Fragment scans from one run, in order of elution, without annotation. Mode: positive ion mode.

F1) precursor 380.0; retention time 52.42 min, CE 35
312.0/100

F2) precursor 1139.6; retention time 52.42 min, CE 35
1121.6/38
1111.7/3
1082.7/2
1081.5/100
1053.6/3
1010.5/4

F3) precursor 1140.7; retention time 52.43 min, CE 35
1122.6/40
1121.6/17
1112.7/3
1082.6/100
1081.6/47
1054.7/3
1011.5/4
1010.6/2

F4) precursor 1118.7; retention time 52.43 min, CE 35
1091.5/88
1075.8/100
962.6/28
952.8/20
949.0/25
923.8/26
872.4/33
672.8/24
669.1/31
588.3/33

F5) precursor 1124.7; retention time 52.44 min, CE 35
1106.7/22
1105.8/22
1096.6/4
1095.6/3
1066.6/100
1065.7/87
1038.7/4
1037.7/3
995.7/6
994.7/6

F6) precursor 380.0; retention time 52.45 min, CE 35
311.9/100

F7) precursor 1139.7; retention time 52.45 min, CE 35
1121.6/45
1111.6/4
1081.6/100
1081.0/12
1053.5/4
1010.7/4

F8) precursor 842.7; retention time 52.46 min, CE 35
824.7/6
820.6/2
819.5/7
806.7/3
806.0/4
724.8/4
714.2/2
697.9/3
680.5/100
662.6/9

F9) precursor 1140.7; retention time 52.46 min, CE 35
1122.6/44
1121.6/27
1112.7/2
1111.7/3
1082.6/100
1081.6/73
1054.6/3
1053.6/2
1011.7/3
1010.6/3

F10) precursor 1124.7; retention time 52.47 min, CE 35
1106.7/20
1105.7/23
1096.8/3
1095.6/3
1066.6/85
1065.7/100
1038.7/4
1037.7/3
995.7/6
994.6/7

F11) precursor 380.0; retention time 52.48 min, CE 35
311.9/100

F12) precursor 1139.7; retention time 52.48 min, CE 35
1121.6/40
1111.5/3
1081.6/100
1053.6/3
1010.5/4

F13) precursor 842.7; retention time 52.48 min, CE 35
824.8/10
819.5/3
769.5/3
725.4/8
680.5/100
669.6/3
662.6/15
646.3/5
511.6/3
439.4/4

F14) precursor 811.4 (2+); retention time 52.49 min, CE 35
1221.6/8
1165.6/12
1164.5/15
788.5/12
737.5/18
736.6/100
722.5/13
680.5/33
679.8/23
666.5/9

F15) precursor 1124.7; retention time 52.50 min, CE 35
1106.6/25
1105.6/6
1096.7/4
1067.6/2
1066.6/100
1065.6/34
1038.7/3
995.7/7
994.6/3
864.5/2

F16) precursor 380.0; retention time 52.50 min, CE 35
311.9/100

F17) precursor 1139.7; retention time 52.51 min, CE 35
1121.6/38
1111.7/3
1081.5/100
1053.6/3
1010.5/5

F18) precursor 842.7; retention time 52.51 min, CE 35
824.5/11
806.8/2
799.3/2
777.4/4
712.3/6
680.5/100
662.6/11
644.8/4
561.2/2
421.3/2

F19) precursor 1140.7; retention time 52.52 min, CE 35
1122.6/42
1121.6/27
1112.5/3
1111.7/2
1082.6/100
1081.6/78
1054.7/3
1011.7/3
1010.6/3

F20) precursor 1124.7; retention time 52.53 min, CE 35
1106.6/26
1105.7/7
1096.6/3
1066.6/100
1065.6/39
1038.8/4
995.6/5
994.6/2

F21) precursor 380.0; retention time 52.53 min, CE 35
312.0/100

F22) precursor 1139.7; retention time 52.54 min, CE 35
1121.6/38
1081.6/100
1053.6/3
1010.5/4

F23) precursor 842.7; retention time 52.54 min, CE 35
824.4/8
823.5/4
822.6/6
820.0/4
804.9/4
803.8/5
680.4/100
671.1/3
662.6/8
559.1/4

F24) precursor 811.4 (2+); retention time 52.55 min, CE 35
1165.6/15
1164.6/7
1066.5/8
788.5/21
737.5/20
736.8/100
723.0/13
681.0/14
680.2/49
666.3/12

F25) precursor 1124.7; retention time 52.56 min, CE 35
1106.6/24
1105.7/11
1096.6/4
1066.6/100
1065.6/43
1038.7/5
995.7/7
994.6/4

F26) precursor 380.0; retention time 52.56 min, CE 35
311.9/100

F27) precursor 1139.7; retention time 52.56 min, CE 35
1121.6/44
1111.7/2
1082.5/2
1081.6/100
1081.0/9
1053.6/3
1010.7/4

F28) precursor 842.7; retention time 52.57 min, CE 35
824.2/6
810.0/4
760.5/6
747.3/6
725.5/5
680.5/100
662.5/11
561.5/4
520.5/3
314.5/3

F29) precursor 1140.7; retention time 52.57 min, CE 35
1122.6/41
1121.8/18
1082.6/100
1081.7/40
1054.8/2
1011.7/4

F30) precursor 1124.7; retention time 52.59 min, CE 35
1106.7/27
1105.7/8
1096.8/4
1066.7/100
1065.7/42
1062.7/2
1038.6/3
995.6/7
994.7/5

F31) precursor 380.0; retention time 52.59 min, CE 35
311.9/100

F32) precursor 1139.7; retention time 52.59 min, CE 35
1121.6/37
1111.6/3
1081.5/100
1053.6/2
1010.6/5

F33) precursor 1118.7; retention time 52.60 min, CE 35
1100.9/16
1091.7/100
1021.8/16
1020.9/15
1009.0/54
964.8/14
896.2/19
832.5/37
602.6/15
556.4/21

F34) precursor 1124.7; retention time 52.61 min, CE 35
1106.6/25
1105.7/21
1096.7/3
1095.6/3
1066.6/94
1065.7/100
1038.7/4
1037.7/3
995.6/7
994.6/7

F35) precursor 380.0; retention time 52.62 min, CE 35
311.9/100

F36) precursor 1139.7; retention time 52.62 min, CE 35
1121.6/41
1111.6/4
1081.6/100
1081.0/8
1053.7/3
1010.7/3

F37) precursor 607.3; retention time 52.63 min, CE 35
579.3/2
575.3/7
548.4/20
547.3/100
395.2/14

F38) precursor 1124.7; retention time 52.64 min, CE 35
1106.8/22
1105.8/20
1096.6/3
1095.6/3
1066.6/100
1065.7/71
1038.7/3
1037.7/3
995.6/6
994.5/6

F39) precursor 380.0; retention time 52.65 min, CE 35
312.0/100
311.4/11

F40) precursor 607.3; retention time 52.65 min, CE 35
575.2/6
548.3/18
547.3/100
395.2/10

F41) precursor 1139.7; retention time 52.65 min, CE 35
1121.6/36
1111.8/2
1081.6/100
1053.7/3
1010.7/4

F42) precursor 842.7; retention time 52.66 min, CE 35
824.4/12
777.8/3
755.8/3
751.6/3
712.0/4
680.4/100
662.6/21
562.3/4
561.4/3
553.5/4

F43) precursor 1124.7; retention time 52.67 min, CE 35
1106.6/25
1105.7/18
1096.6/3
1095.6/3
1066.6/100
1065.6/70
1038.7/4
1037.7/3
995.6/7
994.6/6

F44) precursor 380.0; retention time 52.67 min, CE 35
312.0/100

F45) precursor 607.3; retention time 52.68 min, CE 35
579.3/3
575.3/6
548.4/22
547.3/100
395.3/8

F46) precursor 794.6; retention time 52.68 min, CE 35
776.9/12
776.2/6
744.9/8
615.5/100
597.5/15
583.5/9
521.4/6
461.3/7
337.2/9
335.3/8

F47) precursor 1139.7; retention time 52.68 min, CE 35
1121.7/38
1121.1/3
1111.6/3
1082.6/3
1081.6/100
1010.6/4

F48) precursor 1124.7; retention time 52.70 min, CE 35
1106.6/26
1105.6/20
1096.6/4
1095.6/3
1066.6/100
1065.6/78
1038.6/3
1037.6/3
995.7/8
994.6/7

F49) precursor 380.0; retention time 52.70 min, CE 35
311.9/100

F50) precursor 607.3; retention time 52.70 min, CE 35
579.4/3
575.3/6
548.3/21
547.3/100
395.2/8

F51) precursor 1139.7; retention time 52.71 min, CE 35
1121.6/37
1111.6/3
1081.5/100
1053.6/3
1010.6/4

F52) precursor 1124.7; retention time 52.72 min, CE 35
1106.6/26
1105.7/13
1096.6/4
1095.6/3
1066.6/100
1065.6/58
1038.7/4
1037.8/3
995.7/7
994.6/5

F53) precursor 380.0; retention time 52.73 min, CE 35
311.9/100

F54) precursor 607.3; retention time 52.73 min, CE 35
579.3/3
575.3/6
548.4/22
547.3/100
395.2/7

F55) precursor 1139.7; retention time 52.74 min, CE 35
1121.6/41
1111.5/3
1082.5/2
1081.5/100
1053.6/2
1010.6/4

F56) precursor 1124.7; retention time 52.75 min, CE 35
1106.7/26
1105.8/14
1096.7/4
1095.8/2
1066.7/100
1065.8/68
1038.8/4
995.7/8
994.6/4
864.5/2

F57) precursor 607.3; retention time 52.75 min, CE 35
579.3/3
575.4/6
548.3/18
547.3/100
395.2/8

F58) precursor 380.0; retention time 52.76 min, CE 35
312.1/100
311.5/14

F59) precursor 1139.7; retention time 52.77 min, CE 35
1121.6/36
1111.6/3
1082.5/2
1081.6/100
1053.6/2
1010.5/5

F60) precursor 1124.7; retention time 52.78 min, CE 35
1106.6/24
1105.7/20
1096.8/5
1095.7/4
1066.7/82
1065.8/100
1038.6/4
1037.7/3
995.6/7
994.5/6

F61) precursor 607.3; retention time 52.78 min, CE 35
579.3/2
575.3/6
548.3/20
547.3/100
395.2/6

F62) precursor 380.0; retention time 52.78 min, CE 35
312.0/100

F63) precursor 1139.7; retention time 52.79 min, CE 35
1121.6/38
1111.6/3
1081.6/100
1053.6/3
1010.6/3

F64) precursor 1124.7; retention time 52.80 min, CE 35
1106.6/25
1105.7/13
1096.6/4
1066.6/100
1065.6/58
1038.7/4
1037.7/3
995.7/7
994.6/5

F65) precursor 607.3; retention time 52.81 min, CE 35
579.2/2
575.3/6
548.3/19
547.3/100
395.3/7

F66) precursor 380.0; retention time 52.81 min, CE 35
311.9/100

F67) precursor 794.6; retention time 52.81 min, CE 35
776.6/8
759.6/4
758.8/7
674.6/6
673.4/6
624.3/4
615.6/100
614.9/9
597.5/21
473.0/5

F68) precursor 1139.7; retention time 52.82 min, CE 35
1121.6/39
1111.7/2
1081.6/100
1053.7/2
1010.5/4

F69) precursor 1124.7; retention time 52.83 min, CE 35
1106.7/27
1105.7/17
1096.7/5
1067.6/2
1066.6/100
1065.7/82
1038.8/4
1037.7/3
995.6/9
994.5/6

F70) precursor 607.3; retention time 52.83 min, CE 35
579.4/3
575.3/5
548.3/21
547.3/100
395.3/7

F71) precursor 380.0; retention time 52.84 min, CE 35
312.0/100

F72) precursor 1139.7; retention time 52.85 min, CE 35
1121.6/37
1111.7/3
1081.6/100
1053.7/3
1010.6/4

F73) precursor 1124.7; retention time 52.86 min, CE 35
1106.7/23
1105.9/8
1096.7/4
1066.6/100
1065.7/37
1038.7/3
995.6/8
994.5/4
864.6/2

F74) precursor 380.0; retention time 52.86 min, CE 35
311.9/100

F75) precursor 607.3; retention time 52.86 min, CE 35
579.4/3
576.3/2
575.2/7
548.4/22
547.3/100
395.3/8

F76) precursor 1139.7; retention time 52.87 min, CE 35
1121.6/39
1111.5/3
1081.6/100
1053.7/3
1010.5/4

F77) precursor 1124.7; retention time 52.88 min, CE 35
1106.6/23
1105.7/18
1096.6/4
1066.6/100
1065.6/71
1038.7/4
1037.7/3
995.7/6
994.6/6
863.5/2

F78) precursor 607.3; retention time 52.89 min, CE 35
579.3/3
575.3/7
548.3/19
547.3/100
473.3/2
395.2/9

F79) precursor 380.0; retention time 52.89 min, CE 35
312.0/100

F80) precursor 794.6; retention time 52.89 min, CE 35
776.7/6
759.2/4
675.6/8
615.5/100
597.5/13
592.7/6
553.3/4
447.2/4
417.1/4
337.4/8

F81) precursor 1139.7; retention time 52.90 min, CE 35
1121.6/38
1111.7/2
1081.6/100
1053.6/3
1010.6/5

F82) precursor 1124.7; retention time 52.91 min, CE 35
1106.7/25
1105.6/11
1096.6/4
1066.6/100
1065.6/43
1038.7/4
995.6/5
994.7/5

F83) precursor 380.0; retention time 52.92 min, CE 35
312.0/100

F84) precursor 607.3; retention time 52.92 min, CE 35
579.3/3
575.3/6
548.3/21
547.3/100
395.3/9

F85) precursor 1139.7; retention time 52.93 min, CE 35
1121.6/38
1111.7/2
1081.6/100
1053.6/3
1010.5/5

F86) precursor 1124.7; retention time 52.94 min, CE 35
1106.6/28
1105.6/12
1096.7/4
1066.6/100
1065.7/57
1038.7/4
995.6/7
994.6/4
864.6/2

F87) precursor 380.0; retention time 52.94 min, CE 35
311.9/100

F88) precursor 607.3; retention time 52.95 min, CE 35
579.3/3
575.2/7
548.4/21
547.3/100
395.2/11

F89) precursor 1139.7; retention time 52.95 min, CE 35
1121.6/42
1111.7/3
1081.6/100
1081.0/6
1053.6/3
1010.7/4

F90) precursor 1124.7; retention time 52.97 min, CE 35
1106.6/22
1105.7/21
1096.7/3
1095.7/4
1066.6/87
1065.7/100
1038.7/4
1037.7/3
995.6/6
994.6/7

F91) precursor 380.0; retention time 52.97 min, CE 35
311.9/100

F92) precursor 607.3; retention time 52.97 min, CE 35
579.3/3
575.2/7
548.3/20
547.3/100
395.2/11

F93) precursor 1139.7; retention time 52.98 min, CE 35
1121.6/41
1111.7/4
1082.5/3
1081.6/100
1053.6/3
1010.5/4

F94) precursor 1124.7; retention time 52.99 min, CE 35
1106.6/26
1105.7/11
1096.7/4
1066.6/100
1065.7/54
1038.7/4
1037.8/2
995.6/6
994.6/4
864.6/2

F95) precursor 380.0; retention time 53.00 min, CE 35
311.9/100

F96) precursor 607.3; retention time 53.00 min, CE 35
579.3/2
575.3/6
548.3/20
547.3/100
395.3/13

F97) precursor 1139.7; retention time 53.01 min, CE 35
1121.6/40
1111.6/3
1081.6/100
1081.0/11
1053.6/4
1010.5/5

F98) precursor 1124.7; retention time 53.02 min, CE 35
1106.6/26
1105.7/9
1096.6/4
1067.6/3
1066.6/100
1065.7/51
1038.6/5
995.7/7
994.8/4

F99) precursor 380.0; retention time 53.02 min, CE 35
312.0/100

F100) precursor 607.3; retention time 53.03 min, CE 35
579.3/2
575.3/7
548.3/22
547.3/100
396.4/2
395.2/14
